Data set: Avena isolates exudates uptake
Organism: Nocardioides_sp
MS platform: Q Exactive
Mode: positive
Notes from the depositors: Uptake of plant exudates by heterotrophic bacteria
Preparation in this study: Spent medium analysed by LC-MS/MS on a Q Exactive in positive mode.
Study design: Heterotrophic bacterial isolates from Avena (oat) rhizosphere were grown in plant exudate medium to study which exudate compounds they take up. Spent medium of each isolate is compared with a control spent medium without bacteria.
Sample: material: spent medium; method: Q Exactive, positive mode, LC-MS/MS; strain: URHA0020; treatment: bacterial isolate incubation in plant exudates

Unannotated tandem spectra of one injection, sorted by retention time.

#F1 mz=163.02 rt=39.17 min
m/z 105.0342, intensità 20
m/z 121.0660, intensità 3
m/z 139.0185, intensità 5
m/z 163.0188, intensità 100

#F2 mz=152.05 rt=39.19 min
m/z 58.0662, intensità 14
m/z 59.0740, intensità 20
m/z 152.0478, intensità 100

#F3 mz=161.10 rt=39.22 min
m/z 79.0519, intensità 5
m/z 89.1179, intensità 5
m/z 119.0196, intensità 20
m/z 132.8959, intensità 6
m/z 133.0654, intensità 22
m/z 137.0306, intensità 6
m/z 138.9665, intensità 6
m/z 161.0968, intensità 100

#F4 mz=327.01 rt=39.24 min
m/z 72.0562, intensità 3
m/z 98.9850, intensità 100
m/z 174.0917, intensità 4
m/z 174.9927, intensità 49
m/z 206.0331, intensità 4
m/z 251.0001, intensità 6

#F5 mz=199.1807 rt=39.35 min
m/z 66.0353, intensità 3
m/z 69.0709, intensità 14
m/z 74.0974, intensità 100
m/z 83.0864, intensità 3
m/z 100.0766, intensità 34
m/z 111.1175, intensità 23
m/z 192.9336, intensità 3
m/z 199.1814, intensità 80

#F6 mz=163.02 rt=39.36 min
m/z 54.9029, intensità 3
m/z 105.0344, intensità 24
m/z 121.0084, intensità 4
m/z 139.0189, intensità 7
m/z 163.0188, intensità 100

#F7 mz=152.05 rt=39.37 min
m/z 58.0663, intensità 13
m/z 59.0741, intensità 16
m/z 81.8933, intensità 1
m/z 107.0864, intensità 2
m/z 136.1210, intensità 2
m/z 152.0479, intensità 100

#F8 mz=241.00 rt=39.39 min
m/z 134.8444, intensità 21
m/z 177.9113, intensità 21
m/z 184.0201, intensità 27
m/z 213.9935, intensità 100
m/z 223.9778, intensità 45
m/z 232.0040, intensità 46

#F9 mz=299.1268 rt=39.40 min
m/z 55.9086, intensità 3
m/z 130.9390, intensità 47
m/z 147.0114, intensità 3
m/z 153.0143, intensità 6
m/z 160.0771, intensità 3
m/z 187.0019, intensità 100
m/z 243.0642, intensità 15

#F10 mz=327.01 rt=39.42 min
m/z 98.9850, intensità 100
m/z 174.9930, intensità 56
m/z 243.8435, intensità 4
m/z 251.0014, intensità 22

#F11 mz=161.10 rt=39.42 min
m/z 53.9813, intensità 4
m/z 54.9784, intensità 4
m/z 67.9087, intensità 5
m/z 82.8688, intensità 5
m/z 105.0709, intensità 7
m/z 119.0197, intensità 23
m/z 133.0658, intensità 6
m/z 161.0966, intensità 100

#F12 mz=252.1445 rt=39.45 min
m/z 98.9851, intensità 56
m/z 104.1079, intensità 28
m/z 132.1032, intensità 5
m/z 212.9008, intensità 4
m/z 252.1442, intensità 100

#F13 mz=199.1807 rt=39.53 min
m/z 69.0709, intensità 15
m/z 72.0450, intensità 3
m/z 74.0974, intensità 100
m/z 83.0864, intensità 2
m/z 100.0765, intensità 30
m/z 104.8905, intensità 3
m/z 111.1176, intensità 13
m/z 199.1814, intensità 74

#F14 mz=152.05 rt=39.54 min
m/z 54.9472, intensità 1
m/z 58.0663, intensità 13
m/z 59.0740, intensità 19
m/z 77.9422, intensità 1
m/z 107.0860, intensità 2
m/z 152.0478, intensità 100

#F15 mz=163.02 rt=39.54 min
m/z 56.0103, intensità 2
m/z 105.0341, intensità 23
m/z 107.0864, intensità 4
m/z 121.0084, intensità 7
m/z 139.0187, intensità 8
m/z 146.8961, intensità 3
m/z 163.0187, intensità 100

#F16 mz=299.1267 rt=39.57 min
m/z 57.0709, intensità 5
m/z 106.9569, intensità 3
m/z 111.0441, intensità 3
m/z 130.9389, intensità 47
m/z 153.0138, intensità 11
m/z 174.8736, intensità 3
m/z 187.0018, intensità 100
m/z 192.9812, intensità 3
m/z 243.0647, intensità 12
m/z 277.2343, intensità 3

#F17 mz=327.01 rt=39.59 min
m/z 98.9850, intensità 100
m/z 161.9275, intensità 5
m/z 174.9930, intensità 53
m/z 212.8764, intensità 7
m/z 251.0015, intensità 22
m/z 293.1211, intensità 5

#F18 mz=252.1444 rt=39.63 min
m/z 86.0626, intensità 3
m/z 86.0981, intensità 3
m/z 98.9850, intensità 52
m/z 104.1077, intensità 32
m/z 252.1442, intensità 100

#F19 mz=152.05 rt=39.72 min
m/z 58.0662, intensità 15
m/z 59.0740, intensità 15
m/z 124.0220, intensità 2
m/z 152.0479, intensità 100

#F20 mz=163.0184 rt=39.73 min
m/z 55.9040, intensità 3
m/z 57.0580, intensità 3
m/z 58.0466, intensità 3
m/z 62.9826, intensità 3
m/z 105.0343, intensità 17
m/z 121.0086, intensità 5
m/z 136.9507, intensità 3
m/z 139.0184, intensità 14
m/z 148.1266, intensità 4
m/z 163.0186, intensità 100

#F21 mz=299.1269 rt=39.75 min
m/z 57.0711, intensità 4
m/z 91.9951, intensità 3
m/z 118.9019, intensità 3
m/z 130.9388, intensità 40
m/z 152.8118, intensità 4
m/z 153.0140, intensità 12
m/z 176.9107, intensità 4
m/z 180.1573, intensità 4
m/z 187.0020, intensità 100
m/z 243.0639, intensità 13

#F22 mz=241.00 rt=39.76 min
m/z 61.9054, intensità 17
m/z 71.0778, intensità 15
m/z 94.9074, intensità 19
m/z 184.0204, intensità 20
m/z 212.8783, intensità 23
m/z 213.9930, intensità 100
m/z 216.2268, intensità 19
m/z 223.9785, intensità 24
m/z 227.8973, intensità 23
m/z 232.0053, intensità 35

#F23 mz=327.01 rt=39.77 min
m/z 98.9850, intensità 100
m/z 174.9930, intensità 43
m/z 212.8741, intensità 4
m/z 251.0018, intensità 16
m/z 254.8442, intensità 4

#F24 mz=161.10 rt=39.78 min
m/z 73.1050, intensità 6
m/z 119.0198, intensità 30
m/z 133.0653, intensità 25
m/z 137.0304, intensità 12
m/z 161.0966, intensità 100

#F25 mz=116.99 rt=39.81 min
m/z 53.0006, intensità 3
m/z 56.9660, intensità 17
m/z 58.0662, intensità 25
m/z 59.0741, intensità 27
m/z 70.0663, intensità 44
m/z 71.9527, intensità 5
m/z 88.0767, intensità 100
m/z 89.0799, intensità 6
m/z 98.9762, intensità 61
m/z 116.9867, intensità 72

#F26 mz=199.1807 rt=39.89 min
m/z 69.0709, intensità 19
m/z 74.0974, intensità 100
m/z 83.0865, intensità 4
m/z 100.0767, intensità 27
m/z 111.1176, intensità 18
m/z 142.8288, intensità 3
m/z 154.1346, intensità 3
m/z 199.1814, intensità 77

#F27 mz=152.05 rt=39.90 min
m/z 58.0663, intensità 14
m/z 59.0740, intensità 16
m/z 145.1570, intensità 2
m/z 152.0478, intensità 100

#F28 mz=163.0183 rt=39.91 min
m/z 105.0344, intensità 25
m/z 121.0084, intensità 6
m/z 136.9509, intensità 4
m/z 139.0188, intensità 5
m/z 163.0186, intensità 100

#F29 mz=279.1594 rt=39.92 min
m/z 57.0710, intensità 15
m/z 149.0238, intensità 100
m/z 167.0352, intensità 7
m/z 197.0429, intensità 3

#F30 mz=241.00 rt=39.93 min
m/z 140.8435, intensità 6
m/z 213.9935, intensità 30
m/z 232.0033, intensità 9
m/z 241.0039, intensità 100
